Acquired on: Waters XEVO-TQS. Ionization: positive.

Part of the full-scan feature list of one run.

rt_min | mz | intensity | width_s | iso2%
0.93 | 150.400 | 3.2e6 | 31 | -
0.93 | 278.346 | 2.7e6 | 29 | -
0.93 | 218.793 | 2.6e6 | 20 | -
0.93 | 86.358 | 2.5e6 | 31 | -
0.93 | 196.957 | 2.4e6 | 29 | -
0.97 | 101.985 | 7.5e6 | 49 | -
0.97 | 101.601 | 4.9e6 | 39 | -
0.97 | 176.849 | 3.9e6 | 80 | -
0.97 | 118.316 | 3.5e6 | 37 | -
0.97 | 174.223 | 2.9e6 | 57 | -
0.97 | 141.050 | 2.7e6 | 22 | -
0.97 | 173.967 | 2.6e6 | 18 | -
1.00 | 101.793 | 5.8e6 | 39 | -
1.00 | 130.227 | 4.7e6 | 43 | -
1.00 | 101.665 | 4.6e6 | 59 | -
1.00 | 127.922 | 4.0e6 | 49 | -
1.00 | 130.163 | 3.7e6 | 65 | -
1.00 | 128.178 | 3.6e6 | 82 | -
1.00 | 198.878 | 3.4e6 | 35 | -
1.00 | 221.931 | 3.4e6 | 20 | -
1.00 | 222.187 | 3.1e6 | 35 | -
1.00 | 125.745 | 3.0e6 | 12 | -
1.00 | 161.543 | 2.9e6 | 31 | -
1.00 | 128.370 | 2.8e6 | 45 | -
1.00 | 129.011 | 2.7e6 | 47 | -
1.00 | 141.819 | 2.5e6 | 10 | -
1.00 | 131.893 | 2.1e6 | 12 | -
1.04 | 130.292 | 4.4e6 | 47 | -
1.04 | 131.572 | 4.0e6 | 69 | -
1.04 | 129.907 | 4.0e6 | 69 | -
1.04 | 127.794 | 3.8e6 | 59 | -
1.04 | 177.425 | 3.7e6 | 67 | -
1.04 | 280.907 | 3.5e6 | 65 | -
1.04 | 177.489 | 3.4e6 | 63 | -
1.04 | 174.159 | 3.1e6 | 41 | -
1.04 | 143.420 | 3.0e6 | 22 | -
1.04 | 219.241 | 2.4e6 | 22 | -
1.04 | 117.611 | 2.2e6 | 16 | -
1.07 | 150.080 | 4.1e6 | 41 | -
1.07 | 129.587 | 3.9e6 | 16 | -
1.07 | 84.757 | 3.3e6 | 27 | -
1.07 | 221.995 | 3.2e6 | 22 | -
1.07 | 127.666 | 3.2e6 | 22 | -
1.07 | 100.960 | 3.1e6 | 41 | -
1.07 | 140.794 | 2.6e6 | 12 | -
1.10 | 84.245 | 5.2e6 | 35 | -
1.10 | 113.128 | 4.9e6 | 33 | -
1.10 | 102.433 | 4.8e6 | 53 | -
1.10 | 83.668 | 3.7e6 | 33 | -
1.10 | 129.267 | 3.7e6 | 29 | -
1.10 | 149.824 | 3.2e6 | 33 | -
1.10 | 159.046 | 2.8e6 | 29 | -
1.10 | 158.021 | 2.6e6 | 31 | -
1.10 | 157.829 | 2.5e6 | 22 | -
1.14 | 102.049 | 7.0e6 | 47 | -
1.14 | 102.241 | 6.9e6 | 43 | -
1.14 | 102.113 | 6.6e6 | 45 | -
1.14 | 130.356 | 4.9e6 | 59 | -
1.14 | 117.931 | 4.6e6 | 53 | -
1.14 | 84.053 | 4.6e6 | 51 | -
1.14 | 84.373 | 4.3e6 | 41 | -
1.14 | 113.000 | 4.3e6 | 33 | -
1.14 | 84.181 | 4.2e6 | 47 | -
1.14 | 113.064 | 3.9e6 | 84 | -
1.14 | 129.715 | 3.6e6 | 47 | -
1.14 | 100.896 | 3.5e6 | 37 | -
1.14 | 117.739 | 3.5e6 | 49 | -
1.14 | 86.294 | 3.3e6 | 35 | -
1.14 | 114.217 | 3.2e6 | 14 | -
1.14 | 86.102 | 3.1e6 | 29 | -
1.14 | 101.344 | 3.1e6 | 35 | -
1.14 | 88.344 | 3.0e6 | 37 | -
1.14 | 112.808 | 3.0e6 | 12 | -
1.14 | 142.523 | 3.0e6 | 14 | -
1.14 | 150.144 | 2.9e6 | 47 | -
1.14 | 158.854 | 2.8e6 | 37 | -
1.14 | 128.498 | 2.8e6 | 31 | -
1.14 | 174.095 | 2.7e6 | 18 | -
1.14 | 181.972 | 2.5e6 | 18 | -
1.17 | 83.989 | 5.2e6 | 47 | -
1.17 | 223.980 | 5.2e6 | 53 | -
1.17 | 150.208 | 4.2e6 | 29 | -
1.17 | 83.732 | 4.0e6 | 35 | -
1.17 | 84.949 | 3.9e6 | 18 | -
1.17 | 113.256 | 3.8e6 | 63 | -
1.17 | 127.730 | 3.6e6 | 16 | -
1.17 | 113.192 | 3.6e6 | 49 | -
1.17 | 127.346 | 3.5e6 | 16 | -
1.17 | 128.242 | 3.4e6 | 71 | -
1.17 | 85.846 | 3.0e6 | 27 | -
1.17 | 157.957 | 3.0e6 | 20 | -
1.17 | 220.970 | 2.9e6 | 16 | -
1.17 | 86.166 | 2.7e6 | 43 | -
1.17 | 162.184 | 2.6e6 | 18 | -
1.17 | 113.320 | 2.6e6 | 69 | -
1.17 | 198.942 | 2.4e6 | 12 | -
1.17 | 112.680 | 2.2e6 | 18 | -
1.21 | 83.860 | 4.8e6 | 35 | -
1.21 | 223.660 | 4.4e6 | 29 | -
1.21 | 100.448 | 3.7e6 | 33 | -
